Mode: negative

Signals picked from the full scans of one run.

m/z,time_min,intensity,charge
1009.456,45.04,1.7e3,-
485.240,45.09,3.6e3,1
441.250,45.09,1.5e3,-
761.326,45.19,5.1e3,1
973.542,45.19,1.7e3,1
474.214,45.24,4.6e3,1
444.091,45.29,1.4e3,-
527.251,45.33,3.5e3,1
593.223,45.33,3.1e3,1
659.293,45.33,1.6e3,1
1391.675,45.48,9.7e3,1
718.336,45.48,8.1e3,2
1345.668,45.48,3.1e3,1
752.328,45.48,1.6e3,-
221.963,45.52,1.5e3,-
761.325,45.57,2.7e3,-
717.299,45.66,3.7e3,1
310.931,45.66,1.3e3,-
541.266,45.85,4.4e3,1
1153.532,45.91,4.3e3,1
613.251,45.95,1.3e4,1
569.261,45.95,3.1e3,-
635.233,45.95,1.9e3,-
1259.634,46.11,2.0e3,-
242.944,46.21,2.0e3,-
761.326,46.21,1.7e3,-
615.304,46.25,4.0e3,1
719.295,46.25,2.5e3,1
1138.534,46.25,1.2e3,-
483.224,46.30,5.3e3,1
527.251,46.35,5.5e3,1
525.235,46.35,3.9e3,1
591.207,46.35,2.7e3,-
689.284,46.49,2.9e3,1
805.351,46.54,1.8e3,-
322.123,46.63,1.9e3,-
655.299,46.63,1.4e3,-
615.267,46.68,4.0e3,1
673.418,46.73,1.7e3,-
478.061,46.78,2.0e3,-
160.957,46.88,4.5e3,-
1214.683,46.88,2.3e3,-
162.954,46.92,3.2e3,-
290.944,46.97,1.5e3,-
333.192,46.97,1.5e3,-
569.225,46.97,1.3e3,-
741.300,47.07,5.4e3,1
524.245,47.17,4.0e3,-
657.278,47.22,3.2e3,1
805.461,47.27,9.9e3,1
759.455,47.27,1.2e3,-
571.277,47.46,2.3e3,1
1213.679,47.51,3.5e3,-
1321.657,47.51,1.4e3,-
615.267,47.56,1.4e3,-
1135.663,47.91,2.2e3,-
951.520,47.91,1.7e3,1
719.295,48.10,5.5e3,1
513.271,48.19,1.7e3,-
442.926,48.19,1.3e3,-
280.983,48.29,8.2e3,-
344.979,48.35,5.1e3,-
951.522,48.39,4.7e3,1
581.262,48.39,4.0e3,1
673.290,48.55,1.2e3,1
569.225,48.60,4.6e3,1
613.252,48.65,5.8e3,1
569.261,48.65,1.5e3,-
673.418,48.70,5.6e3,1
304.113,48.70,2.0e3,-
522.249,48.85,9.7e3,1
590.236,48.85,1.5e3,-
845.458,48.90,1.4e3,-
1165.993,49.10,1.7e3,-
180.973,49.30,1.2e3,-
484.078,49.40,2.3e3,-
271.061,49.40,1.7e3,-
174.052,49.56,1.4e3,-
657.278,49.61,1.8e3,1
689.285,49.66,4.0e3,1
513.272,49.76,1.6e3,-
469.245,50.12,5.3e3,1
877.335,50.12,4.3e3,-
522.249,50.12,1.4e3,-
329.234,50.17,1.9e3,-
685.253,50.27,1.3e3,-
681.298,50.31,1.7e3,-
589.288,50.46,1.8e3,-
599.272,50.57,3.1e3,1
703.301,50.76,1.6e3,-
610.302,50.81,4.3e3,1
555.246,50.87,1.8e3,-
242.176,51.17,7.0e3,-
349.106,51.17,4.6e3,-
310.164,51.17,1.7e3,-
160.957,51.37,5.2e3,-
1051.293,51.37,1.7e3,-
1320.660,51.37,1.2e3,-
599.273,51.62,2.0e3,-
555.245,51.82,1.7e3,-
